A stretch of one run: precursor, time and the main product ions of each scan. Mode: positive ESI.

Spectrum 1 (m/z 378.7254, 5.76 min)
378.730 = 100, 285.690 = 34, 229.148 = 20, 286.191 = 10, 188.070 = 7, 220.142 = 6, 159.092 = 6, 205.097 = 3, 300.203 = 3, 170.093 = 3, 256.166 = 3, 233.163 = 3, 195.150 = 2, 286.692 = 2

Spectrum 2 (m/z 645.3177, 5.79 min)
229.154 = 100, 217.133 = 26, 389.182 = 22, 270.108 = 20, 417.176 = 17, 645.326 = 15, 230.158 = 12, 378.728 = 7, 252.098 = 7, 224.103 = 6, 326.243 = 6, 183.149 = 6, 155.081 = 6, 360.193 = 5

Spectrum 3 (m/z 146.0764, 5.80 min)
103.053 = 100, 131.049 = 38, 118.064 = 24, 140.929 = 22, 105.043 = 21, 138.090 = 20, 122.095 = 20, 96.042 = 14, 116.051 = 14, 128.049 = 13, 102.012 = 12, 133.948 = 12, 107.081 = 12, 140.103 = 12

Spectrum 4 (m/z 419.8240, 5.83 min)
326.244 = 100, 188.175 = 23, 213.160 = 17, 327.247 = 16, 326.745 = 14, 149.023 = 13, 142.086 = 11, 185.165 = 11, 220.168 = 10, 114.091 = 9, 229.154 = 8, 419.827 = 6, 116.070 = 6, 171.149 = 4

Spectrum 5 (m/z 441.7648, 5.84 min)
405.261 = 100, 433.256 = 64, 405.763 = 43, 433.758 = 31, 421.256 = 14, 427.256 = 11, 312.221 = 11, 406.264 = 11, 434.258 = 8, 419.774 = 6, 427.758 = 6, 441.769 = 6, 421.758 = 5, 348.713 = 5

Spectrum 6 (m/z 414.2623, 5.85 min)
414.266 = 100, 321.227 = 23, 321.728 = 8, 188.070 = 6, 159.092 = 4, 265.187 = 3, 205.096 = 3, 241.166 = 2, 253.165 = 2, 224.140 = 2, 112.086 = 2, 322.229 = 1, 126.102 = 1, 129.102 = 1

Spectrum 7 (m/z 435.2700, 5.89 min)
413.277 = 100, 413.778 = 50, 320.237 = 18, 414.280 = 11, 320.738 = 6, 188.071 = 4, 435.274 = 4

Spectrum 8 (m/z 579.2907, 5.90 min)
326.207 = 100, 413.276 = 26, 229.154 = 24, 302.150 = 24, 413.778 = 23, 327.211 = 18, 254.149 = 10, 226.155 = 10, 326.243 = 10, 435.274 = 9, 414.275 = 9, 116.069 = 9, 435.774 = 7, 303.154 = 7

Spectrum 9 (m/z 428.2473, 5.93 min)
263.139 = 100, 397.244 = 63, 360.192 = 60, 297.187 = 56, 298.176 = 51, 326.244 = 43, 197.129 = 24, 199.108 = 24, 296.197 = 22, 297.688 = 18, 264.142 = 14, 171.112 = 13, 169.133 = 13, 395.265 = 13

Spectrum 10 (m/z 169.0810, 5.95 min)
126.030 = 100, 127.038 = 22, 105.068 = 13, 98.035 = 12, 113.023 = 7, 95.084 = 7, 109.027 = 6, 103.053 = 5, 111.043 = 4

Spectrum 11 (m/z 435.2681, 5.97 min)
413.277 = 100, 116.070 = 51, 413.779 = 44, 388.720 = 42, 171.113 = 15, 320.237 = 14, 169.134 = 13, 229.154 = 13, 389.222 = 12, 414.277 = 11, 360.192 = 11, 188.071 = 10, 417.225 = 9, 427.255 = 9

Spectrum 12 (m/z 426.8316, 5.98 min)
263.139 = 100, 360.192 = 65, 397.244 = 63, 297.187 = 61, 298.176 = 51, 197.128 = 23, 296.197 = 23, 199.108 = 23, 297.688 = 21, 264.142 = 16, 361.196 = 15, 171.113 = 13, 395.265 = 13, 169.133 = 13

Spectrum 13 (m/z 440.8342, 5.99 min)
326.243 = 100, 439.243 = 56, 388.720 = 49, 116.070 = 47, 213.160 = 31, 398.252 = 24, 185.165 = 22, 389.221 = 20, 360.191 = 19, 327.244 = 18, 229.155 = 17, 382.174 = 17, 171.113 = 15, 142.085 = 15

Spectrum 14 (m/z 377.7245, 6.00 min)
229.155 = 100, 296.197 = 51, 197.129 = 47, 282.192 = 42, 170.060 = 41, 263.139 = 31, 159.092 = 31, 169.133 = 31, 116.069 = 28, 371.706 = 18, 357.708 = 17, 132.080 = 15, 176.128 = 14, 184.140 = 12

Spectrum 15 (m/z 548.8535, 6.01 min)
326.207 = 100, 229.154 = 31, 327.210 = 16, 322.177 = 8, 548.859 = 5

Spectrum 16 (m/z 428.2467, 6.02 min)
263.139 = 100, 360.192 = 69, 297.187 = 67, 397.244 = 60, 298.177 = 50, 297.687 = 25, 296.195 = 25, 199.107 = 22, 197.129 = 22, 361.195 = 17, 264.142 = 17, 395.263 = 15, 428.253 = 13, 171.113 = 12

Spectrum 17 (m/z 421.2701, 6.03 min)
421.274 = 100, 328.234 = 24, 328.736 = 8, 188.071 = 5, 159.092 = 4, 272.194 = 4, 255.181 = 3, 205.097 = 2, 238.155 = 2, 126.102 = 2, 329.237 = 2, 102.090 = 2, 253.165 = 2, 129.102 = 1

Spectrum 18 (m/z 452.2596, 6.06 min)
430.269 = 100, 430.771 = 53, 337.229 = 22, 431.271 = 17, 452.264 = 13, 116.069 = 10, 188.070 = 9, 337.730 = 7, 120.081 = 5, 205.095 = 5, 326.244 = 4

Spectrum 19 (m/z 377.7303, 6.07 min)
229.154 = 100, 296.197 = 50, 170.060 = 48, 197.128 = 45, 116.069 = 40, 282.192 = 34, 263.138 = 33, 169.134 = 29, 176.128 = 22, 120.080 = 19, 217.134 = 19, 130.064 = 16, 188.070 = 15, 286.204 = 14

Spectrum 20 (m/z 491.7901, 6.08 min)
185.129 = 100, 427.258 = 77, 116.070 = 45, 427.758 = 42, 388.256 = 34, 229.154 = 32, 275.171 = 32, 483.285 = 28, 284.198 = 27, 213.160 = 27, 256.203 = 26, 185.165 = 25, 355.272 = 25, 257.160 = 24

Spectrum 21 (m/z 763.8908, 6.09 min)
244.129 = 100, 360.191 = 44, 326.207 = 26, 245.130 = 19, 421.276 = 19, 146.080 = 13, 147.075 = 10, 327.211 = 8, 204.085 = 8, 229.154 = 7, 116.069 = 7, 244.164 = 7, 263.140 = 7, 421.774 = 6

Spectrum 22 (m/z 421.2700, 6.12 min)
421.274 = 100, 328.235 = 20, 328.736 = 7, 188.071 = 3, 149.023 = 3, 159.092 = 3, 272.193 = 2, 205.097 = 2, 329.238 = 2, 253.166 = 2, 255.182 = 1, 238.155 = 1, 116.070 = 1, 126.102 = 1

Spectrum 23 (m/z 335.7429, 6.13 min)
171.149 = 100, 260.197 = 82, 147.112 = 75, 185.165 = 70, 213.160 = 56, 199.144 = 39, 129.102 = 36, 130.085 = 32, 216.011 = 27, 120.080 = 18, 130.064 = 13, 190.031 = 12, 172.153 = 12, 183.113 = 12

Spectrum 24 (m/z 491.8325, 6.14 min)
491.837 = 100, 185.128 = 42, 284.196 = 14, 388.256 = 14, 256.201 = 13, 275.171 = 12, 383.265 = 9, 487.325 = 8, 355.271 = 8, 129.102 = 8, 258.145 = 7, 213.161 = 7, 270.181 = 7, 131.117 = 6

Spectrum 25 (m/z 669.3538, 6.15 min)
360.192 = 100, 263.139 = 30, 361.195 = 18, 264.143 = 4

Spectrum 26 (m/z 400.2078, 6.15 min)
110.059 = 100, 146.081 = 91, 128.070 = 11, 111.062 = 8, 213.091 = 7, 111.044 = 7, 147.084 = 4, 185.165 = 4, 171.151 = 4

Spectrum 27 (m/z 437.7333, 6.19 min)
116.070 = 100, 408.188 = 16, 427.754 = 12, 230.114 = 11, 229.154 = 10, 326.243 = 10, 134.071 = 9, 146.080 = 9, 244.129 = 9, 148.059 = 8, 427.249 = 8, 326.209 = 8, 225.124 = 7, 435.294 = 7

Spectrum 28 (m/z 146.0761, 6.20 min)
103.054 = 100, 110.058 = 20, 105.043 = 13, 96.043 = 9, 95.046 = 8, 100.073 = 8, 111.042 = 7, 104.059 = 7, 131.048 = 7, 97.054 = 6, 99.066 = 5, 98.059 = 4, 114.988 = 4

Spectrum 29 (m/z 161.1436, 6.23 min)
95.071 = 100, 153.132 = 88, 116.977 = 85, 152.108 = 82, 118.065 = 81, 115.979 = 73, 110.059 = 68, 95.085 = 65, 124.076 = 65, 109.099 = 62, 150.088 = 55, 127.054 = 54, 96.078 = 53, 107.069 = 53

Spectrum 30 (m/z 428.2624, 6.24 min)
406.269 = 100, 406.771 = 57, 313.230 = 16, 424.210 = 13, 229.155 = 12, 407.271 = 10, 298.175 = 8, 428.258 = 8, 425.213 = 7, 254.092 = 6, 313.731 = 6, 116.070 = 5, 227.156 = 5, 376.747 = 4

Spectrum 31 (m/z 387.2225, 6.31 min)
170.060 = 100, 159.092 = 87, 364.716 = 70, 378.714 = 66, 184.076 = 45, 130.065 = 42, 132.080 = 40, 387.227 = 36, 229.097 = 32, 379.215 = 30, 365.219 = 30, 253.166 = 24, 188.071 = 18, 144.080 = 14

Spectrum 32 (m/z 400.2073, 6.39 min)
110.059 = 100, 146.081 = 70, 213.091 = 16, 255.138 = 9, 111.043 = 9, 128.070 = 6, 111.062 = 6, 147.084 = 4

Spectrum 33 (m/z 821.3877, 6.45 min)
146.081 = 100, 422.194 = 34, 110.059 = 28, 423.197 = 7, 255.138 = 7, 147.084 = 7

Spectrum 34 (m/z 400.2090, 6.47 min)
110.059 = 100, 146.081 = 75, 213.091 = 15, 255.138 = 10, 111.043 = 9, 111.062 = 6, 128.070 = 6, 147.084 = 4

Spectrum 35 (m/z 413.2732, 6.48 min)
413.277 = 100, 320.238 = 21, 146.081 = 13, 320.739 = 8, 188.071 = 7, 110.059 = 5, 264.198 = 3, 205.097 = 3, 404.765 = 3, 159.092 = 3, 383.753 = 3, 290.712 = 3, 246.177 = 2, 112.086 = 2

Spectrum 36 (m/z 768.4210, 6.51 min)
360.192 = 100, 361.196 = 22, 263.139 = 21, 146.080 = 9, 427.254 = 8, 409.246 = 6, 413.278 = 6, 362.197 = 5, 229.154 = 5, 264.144 = 5, 310.176 = 5

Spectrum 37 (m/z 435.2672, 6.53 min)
413.277 = 100, 413.778 = 47, 320.237 = 18, 414.280 = 12, 320.739 = 6

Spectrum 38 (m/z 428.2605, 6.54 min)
406.269 = 100, 406.770 = 55, 298.175 = 20, 313.229 = 16, 227.155 = 13, 407.272 = 10, 316.165 = 9, 283.705 = 7, 313.730 = 7, 376.744 = 6, 158.085 = 6, 299.179 = 5, 188.071 = 4

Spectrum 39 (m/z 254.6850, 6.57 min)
110.071 = 100, 107.048 = 97, 213.090 = 88, 135.045 = 58, 103.053 = 38, 177.069 = 38, 130.065 = 36, 167.086 = 29, 152.061 = 28, 151.073 = 28, 108.050 = 26, 154.159 = 24, 214.092 = 24, 105.069 = 24

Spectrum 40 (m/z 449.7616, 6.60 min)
116.069 = 100, 419.762 = 91, 120.081 = 79, 284.138 = 56, 211.142 = 55, 283.706 = 53, 419.259 = 52, 229.156 = 51, 170.080 = 49, 159.090 = 48, 376.746 = 47, 114.089 = 45, 397.753 = 44, 288.110 = 40

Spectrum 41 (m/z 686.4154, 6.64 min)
686.422 = 100, 388.256 = 47, 360.192 = 31, 233.165 = 29, 120.081 = 28, 556.346 = 26, 275.171 = 23, 556.846 = 17, 547.340 = 16, 101.070 = 14, 261.158 = 13, 258.144 = 11, 389.258 = 11, 487.326 = 10

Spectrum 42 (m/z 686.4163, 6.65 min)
686.422 = 100, 388.256 = 65, 360.191 = 27, 233.165 = 22, 120.080 = 18, 556.847 = 17, 556.346 = 17, 275.171 = 16, 101.070 = 15, 229.154 = 15, 261.160 = 12, 547.344 = 12, 487.322 = 11, 389.258 = 11

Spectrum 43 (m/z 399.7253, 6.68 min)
110.059 = 100, 146.081 = 88, 229.154 = 29, 120.080 = 25, 213.092 = 17, 195.149 = 12, 111.043 = 11, 255.137 = 9, 128.070 = 8, 198.148 = 8, 395.239 = 8, 282.194 = 8, 112.086 = 7, 111.063 = 7

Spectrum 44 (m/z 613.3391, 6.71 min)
613.344 = 100, 364.234 = 20, 322.213 = 19, 296.171 = 14, 188.070 = 14, 254.150 = 14, 427.265 = 12, 321.229 = 9, 157.098 = 9, 159.093 = 6, 229.154 = 6, 259.119 = 5, 205.097 = 5, 95.060 = 4

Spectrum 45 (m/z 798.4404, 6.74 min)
798.445 = 100, 754.459 = 25, 229.154 = 17, 755.457 = 12, 265.164 = 8, 183.149 = 8, 481.291 = 6, 152.081 = 5, 225.170 = 5, 641.375 = 5, 326.181 = 4, 362.218 = 4, 140.081 = 4, 360.195 = 4

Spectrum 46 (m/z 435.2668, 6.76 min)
413.277 = 100, 413.777 = 52, 320.236 = 41, 159.091 = 18, 320.738 = 16, 188.070 = 15, 152.143 = 12, 414.280 = 11, 126.102 = 9, 264.196 = 8, 290.712 = 8, 307.248 = 7, 112.086 = 7, 154.097 = 6

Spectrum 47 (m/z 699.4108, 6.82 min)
655.428 = 100, 253.166 = 41, 656.431 = 35, 321.229 = 26, 154.159 = 22, 113.070 = 20, 699.419 = 12, 199.180 = 9, 657.434 = 7, 254.169 = 7, 469.350 = 7, 338.256 = 6, 356.265 = 5, 183.149 = 5

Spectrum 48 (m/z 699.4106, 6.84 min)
655.428 = 100, 253.165 = 38, 656.431 = 35, 321.228 = 23, 154.158 = 19, 113.070 = 18, 699.415 = 14, 469.350 = 11, 657.434 = 8, 338.256 = 7, 199.181 = 7, 254.170 = 6, 322.230 = 6, 356.265 = 5

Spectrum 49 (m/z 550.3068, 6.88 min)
200.164 = 100, 170.081 = 28, 188.091 = 20, 140.143 = 20, 128.070 = 17, 201.168 = 9, 146.081 = 6, 144.101 = 6, 550.313 = 5, 363.226 = 5

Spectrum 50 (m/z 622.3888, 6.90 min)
622.393 = 100, 229.154 = 90, 120.080 = 38, 326.206 = 34, 233.165 = 29, 213.124 = 28, 388.256 = 27, 492.318 = 24, 492.817 = 20, 116.070 = 19, 110.058 = 18, 147.112 = 18, 261.164 = 16, 129.101 = 15

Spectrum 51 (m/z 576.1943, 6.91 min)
429.148 = 100, 344.132 = 50, 430.150 = 23, 501.169 = 14, 326.121 = 14, 447.158 = 12, 338.093 = 10, 345.135 = 9, 576.199 = 6, 130.049 = 6, 199.072 = 6, 239.062 = 6, 105.069 = 5, 431.149 = 4

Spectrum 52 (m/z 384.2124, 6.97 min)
110.059 = 100, 146.080 = 64, 384.216 = 17, 111.043 = 11, 195.138 = 9, 136.974 = 9, 105.069 = 7, 111.062 = 6, 147.084 = 6, 128.070 = 5, 340.226 = 5

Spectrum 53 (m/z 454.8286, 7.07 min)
227.107 = 100, 326.244 = 35, 269.154 = 21, 228.109 = 17, 320.762 = 17, 196.133 = 16, 439.329 = 15, 213.159 = 13, 185.165 = 13, 135.043 = 12, 321.262 = 12, 114.091 = 11, 142.085 = 10, 123.043 = 10

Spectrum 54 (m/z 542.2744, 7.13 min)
116.070 = 100, 136.075 = 45, 183.148 = 31, 261.109 = 28, 337.222 = 22, 437.208 = 21, 229.154 = 20, 485.737 = 17, 284.160 = 17, 213.087 = 15, 429.729 = 11, 155.081 = 11, 365.219 = 9, 312.156 = 9

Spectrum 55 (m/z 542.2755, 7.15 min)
116.070 = 100, 136.075 = 44, 229.154 = 22, 183.149 = 21, 528.282 = 15, 437.212 = 15, 485.740 = 13, 213.086 = 13, 284.160 = 13, 261.113 = 12, 528.783 = 11, 337.223 = 11, 429.727 = 11, 475.217 = 10

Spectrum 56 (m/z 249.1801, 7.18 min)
137.059 = 100, 179.108 = 26, 120.079 = 20, 130.063 = 20, 109.064 = 16, 207.138 = 15, 103.053 = 12, 151.074 = 10, 123.081 = 10, 170.914 = 9, 109.099 = 9, 105.069 = 9, 154.072 = 9, 115.053 = 8

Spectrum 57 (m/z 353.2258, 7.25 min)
353.229 = 100, 126.126 = 18, 120.078 = 18, 155.016 = 17, 116.068 = 15, 114.092 = 14, 238.216 = 14, 130.067 = 13, 166.995 = 13, 323.119 = 12, 130.088 = 12, 158.097 = 11, 267.140 = 11, 143.089 = 11

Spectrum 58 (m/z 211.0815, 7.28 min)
169.076 = 100, 193.076 = 71, 115.053 = 33, 167.061 = 30, 140.049 = 15, 170.078 = 14, 168.068 = 13, 194.079 = 12, 192.068 = 9, 166.065 = 9, 98.059 = 9, 142.064 = 9

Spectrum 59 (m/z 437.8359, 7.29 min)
313.752 = 100, 207.138 = 84, 326.244 = 71, 249.185 = 52, 314.253 = 41, 179.107 = 34, 137.060 = 30, 213.160 = 16, 142.086 = 14, 208.142 = 13, 196.134 = 13, 250.189 = 12, 327.246 = 12, 185.165 = 10

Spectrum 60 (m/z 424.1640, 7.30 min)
123.079 = 100, 424.169 = 36, 128.070 = 24, 170.081 = 16, 122.071 = 8, 124.082 = 8, 188.092 = 8, 110.059 = 7, 396.175 = 7, 300.134 = 6, 111.043 = 6

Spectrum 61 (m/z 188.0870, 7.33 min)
163.086 = 100, 164.107 = 63, 110.059 = 31, 150.089 = 26, 100.074 = 19, 107.059 = 17, 128.072 = 16, 136.111 = 16, 116.970 = 15, 135.089 = 15, 108.080 = 15, 100.931 = 14, 164.088 = 14, 105.003 = 13

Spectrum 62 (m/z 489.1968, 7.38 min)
472.175 = 100, 473.178 = 31, 336.123 = 28, 443.197 = 21, 416.183 = 20, 489.202 = 16, 426.171 = 15, 381.121 = 14, 337.131 = 13, 430.165 = 12, 105.068 = 9, 474.182 = 8, 428.183 = 7, 444.192 = 6

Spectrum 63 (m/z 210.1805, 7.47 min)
168.138 = 100, 98.059 = 31, 96.044 = 29, 154.072 = 21, 138.127 = 14, 114.091 = 14, 169.142 = 12, 183.149 = 10, 169.074 = 9, 110.059 = 8, 115.052 = 6, 109.064 = 6, 99.062 = 5, 108.080 = 5

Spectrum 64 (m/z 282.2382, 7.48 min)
282.242 = 100, 192.093 = 88, 220.087 = 71, 191.086 = 53, 203.085 = 30, 202.078 = 20, 193.097 = 19, 221.092 = 14, 205.101 = 10, 204.092 = 8, 235.113 = 8, 190.076 = 7, 219.080 = 7, 115.053 = 6

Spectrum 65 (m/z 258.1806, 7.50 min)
101.948 = 100, 134.954 = 99, 105.069 = 62, 242.155 = 58, 103.053 = 57, 117.069 = 49, 137.059 = 47, 111.042 = 41, 256.168 = 38, 110.097 = 34, 152.106 = 33, 138.092 = 32, 110.058 = 28, 129.066 = 28

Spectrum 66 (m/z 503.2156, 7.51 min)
390.137 = 100, 503.220 = 27, 391.139 = 25, 301.089 = 20, 372.125 = 15, 373.112 = 11, 344.134 = 10, 120.079 = 10, 105.069 = 9, 392.132 = 9, 283.080 = 8, 371.173 = 7, 370.170 = 7, 355.099 = 6

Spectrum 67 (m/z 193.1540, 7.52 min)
164.107 = 100, 163.087 = 76, 181.122 = 74, 111.043 = 58, 150.091 = 51, 98.059 = 50, 108.080 = 27, 135.043 = 23, 97.063 = 22, 154.074 = 22, 135.091 = 20, 107.085 = 19, 120.080 = 19, 113.059 = 18

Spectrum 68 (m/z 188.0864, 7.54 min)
164.107 = 100, 163.087 = 99, 150.092 = 47, 100.074 = 32, 176.108 = 24, 128.068 = 21, 108.080 = 17, 122.057 = 17, 120.081 = 16, 103.054 = 14, 130.075 = 12, 118.068 = 12, 145.007 = 11, 146.058 = 11

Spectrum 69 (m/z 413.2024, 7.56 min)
128.069 = 100, 130.086 = 37, 283.120 = 25, 286.143 = 20, 284.126 = 16, 413.208 = 15, 268.099 = 12, 254.082 = 11, 196.098 = 9, 105.068 = 9, 209.059 = 9, 368.186 = 8, 296.128 = 8, 129.075 = 7

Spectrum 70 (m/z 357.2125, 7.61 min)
340.191 = 100, 220.090 = 60, 105.068 = 54, 211.075 = 53, 341.196 = 33, 286.144 = 31, 312.197 = 30, 192.096 = 29, 128.070 = 29, 244.094 = 29, 249.134 = 26, 185.072 = 25, 167.061 = 24, 234.118 = 23

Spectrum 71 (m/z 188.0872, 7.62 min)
163.087 = 100, 128.070 = 70, 100.074 = 62, 164.106 = 61, 111.042 = 51, 110.060 = 46, 118.066 = 31, 150.091 = 25, 108.079 = 13, 129.070 = 13, 97.993 = 11, 132.081 = 11, 115.054 = 11, 117.979 = 11

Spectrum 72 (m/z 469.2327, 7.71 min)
370.168 = 100, 283.064 = 27, 324.163 = 17, 371.171 = 15, 353.143 = 13, 352.158 = 12, 469.238 = 11, 281.121 = 10, 241.018 = 8, 328.122 = 8, 239.059 = 8, 240.068 = 7, 207.104 = 7, 284.066 = 6

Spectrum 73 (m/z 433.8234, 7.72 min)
326.244 = 100, 142.086 = 47, 213.160 = 44, 185.164 = 35, 114.090 = 30, 428.327 = 25, 433.829 = 22, 327.247 = 16, 329.258 = 12, 328.252 = 8, 429.329 = 7, 327.752 = 7, 214.161 = 6, 186.169 = 5

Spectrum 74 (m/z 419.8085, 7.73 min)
326.243 = 100, 142.086 = 88, 400.295 = 63, 213.159 = 57, 114.090 = 50, 185.165 = 45, 419.815 = 36, 301.228 = 24, 149.024 = 23, 327.245 = 17, 401.299 = 15, 313.736 = 9, 284.199 = 8, 214.163 = 8

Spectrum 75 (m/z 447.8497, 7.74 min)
114.090 = 100, 142.086 = 45, 213.159 = 42, 185.165 = 39, 326.242 = 32, 286.241 = 13, 128.069 = 12, 301.262 = 10, 340.282 = 9, 287.124 = 9, 144.045 = 8, 149.044 = 8, 150.079 = 8, 155.060 = 8

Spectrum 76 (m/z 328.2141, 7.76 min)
154.158 = 100, 324.253 = 45, 159.093 = 44, 188.071 = 43, 112.086 = 35, 308.127 = 35, 235.179 = 34, 130.063 = 33, 152.946 = 32, 253.168 = 31, 156.136 = 27, 132.078 = 21, 134.978 = 20, 225.171 = 19

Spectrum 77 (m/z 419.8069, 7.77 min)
114.090 = 100, 142.086 = 73, 149.023 = 58, 185.165 = 55, 400.296 = 38, 326.245 = 28, 213.159 = 25, 301.230 = 23, 401.301 = 23, 374.270 = 19, 143.087 = 16, 284.201 = 12, 274.184 = 12, 129.101 = 11

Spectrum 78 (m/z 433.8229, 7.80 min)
142.086 = 100, 213.161 = 89, 152.070 = 65, 326.241 = 62, 185.165 = 55, 114.089 = 51, 171.115 = 41, 143.116 = 39, 430.183 = 31, 171.147 = 31, 130.086 = 30, 313.227 = 30, 199.145 = 27, 134.058 = 27

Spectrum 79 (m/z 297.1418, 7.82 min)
297.146 = 100, 115.054 = 45, 220.089 = 24, 95.083 = 22, 221.093 = 18, 203.084 = 17, 205.101 = 17, 191.087 = 14, 105.069 = 13, 253.163 = 13, 151.089 = 13, 156.080 = 13, 253.071 = 12, 152.969 = 12

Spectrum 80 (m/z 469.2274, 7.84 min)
452.207 = 100, 382.124 = 26, 423.227 = 25, 336.122 = 20, 410.196 = 18, 469.232 = 17, 453.208 = 14, 424.213 = 13, 406.203 = 13, 434.195 = 12, 338.139 = 11, 407.206 = 9, 364.118 = 9, 408.213 = 9

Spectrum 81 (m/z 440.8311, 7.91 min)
326.244 = 100, 213.160 = 37, 142.087 = 27, 185.165 = 25, 114.090 = 23, 327.247 = 14, 439.326 = 14, 440.833 = 9, 343.273 = 9, 334.760 = 8, 196.134 = 6, 128.069 = 5, 301.225 = 5, 214.165 = 5

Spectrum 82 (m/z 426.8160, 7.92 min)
326.243 = 100, 292.166 = 65, 213.159 = 55, 414.311 = 52, 114.090 = 49, 142.086 = 41, 185.165 = 39, 315.241 = 25, 327.245 = 20, 415.320 = 18, 426.821 = 18, 225.124 = 15, 320.748 = 13, 293.166 = 12

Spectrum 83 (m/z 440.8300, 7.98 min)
326.245 = 100, 213.159 = 40, 396.181 = 28, 129.102 = 25, 193.160 = 23, 320.179 = 21, 329.188 = 20, 338.192 = 20, 326.210 = 18, 329.685 = 18, 185.164 = 18, 283.061 = 18, 142.085 = 17, 211.143 = 17

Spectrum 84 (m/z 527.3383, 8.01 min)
193.159 = 100, 216.134 = 67, 294.207 = 63, 145.097 = 56, 187.108 = 47, 234.145 = 42, 276.197 = 22, 194.162 = 17, 509.332 = 16, 527.343 = 15, 420.285 = 11, 438.297 = 11, 199.108 = 11, 95.048 = 10

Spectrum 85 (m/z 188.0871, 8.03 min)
164.107 = 100, 163.087 = 81, 150.091 = 31, 105.070 = 23, 176.105 = 23, 118.064 = 15, 135.090 = 15, 118.940 = 14, 136.114 = 14, 100.075 = 14, 128.937 = 13, 108.080 = 12, 128.049 = 12, 123.004 = 10

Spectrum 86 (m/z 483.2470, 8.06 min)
370.168 = 100, 483.253 = 30, 371.174 = 26, 283.064 = 21, 372.170 = 20, 352.157 = 20, 324.162 = 18, 353.146 = 15, 241.015 = 15, 470.192 = 14, 205.045 = 13, 157.997 = 13, 282.117 = 12, 130.085 = 11

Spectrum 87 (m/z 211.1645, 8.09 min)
111.043 = 100, 195.137 = 92, 113.059 = 59, 125.058 = 30, 209.154 = 23, 97.027 = 22, 99.042 = 21, 95.084 = 20, 107.085 = 19, 121.064 = 17, 107.048 = 16, 111.079 = 14, 98.059 = 14, 114.092 = 14

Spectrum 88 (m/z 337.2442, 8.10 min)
320.222 = 100, 134.956 = 92, 290.210 = 79, 268.191 = 79, 292.226 = 64, 335.270 = 58, 137.059 = 56, 179.963 = 49, 293.229 = 43, 101.950 = 41, 95.084 = 37, 146.060 = 36, 114.091 = 30, 267.180 = 30

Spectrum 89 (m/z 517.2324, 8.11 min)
120.080 = 100, 370.168 = 51, 517.237 = 14, 283.065 = 13, 324.165 = 13, 121.084 = 9, 145.097 = 9, 371.169 = 9, 213.087 = 9, 167.082 = 8, 352.158 = 8, 103.053 = 6, 372.166 = 6, 325.166 = 6

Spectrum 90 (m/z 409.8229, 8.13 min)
326.244 = 100, 142.086 = 91, 380.327 = 67, 213.159 = 67, 185.165 = 58, 406.259 = 55, 114.090 = 52, 360.253 = 35, 281.257 = 32, 409.827 = 30, 407.263 = 24, 328.228 = 19, 303.752 = 19, 327.247 = 17

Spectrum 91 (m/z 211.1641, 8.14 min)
111.043 = 100, 195.138 = 87, 113.059 = 48, 98.059 = 24, 209.153 = 22, 107.085 = 20, 154.074 = 20, 125.059 = 19, 95.047 = 18, 99.043 = 18, 97.027 = 17, 95.084 = 14, 97.063 = 14, 139.075 = 13

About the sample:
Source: Photorhabdus or Xenorhabdus
Acquired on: impact
Preparation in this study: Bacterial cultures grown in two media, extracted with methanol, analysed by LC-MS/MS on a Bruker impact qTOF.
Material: bacterial culture extract
Method: Bruker impact qTOF LC-MS/MS
Extract: methanol
Project: PhotoXeno Thai screen
Accession: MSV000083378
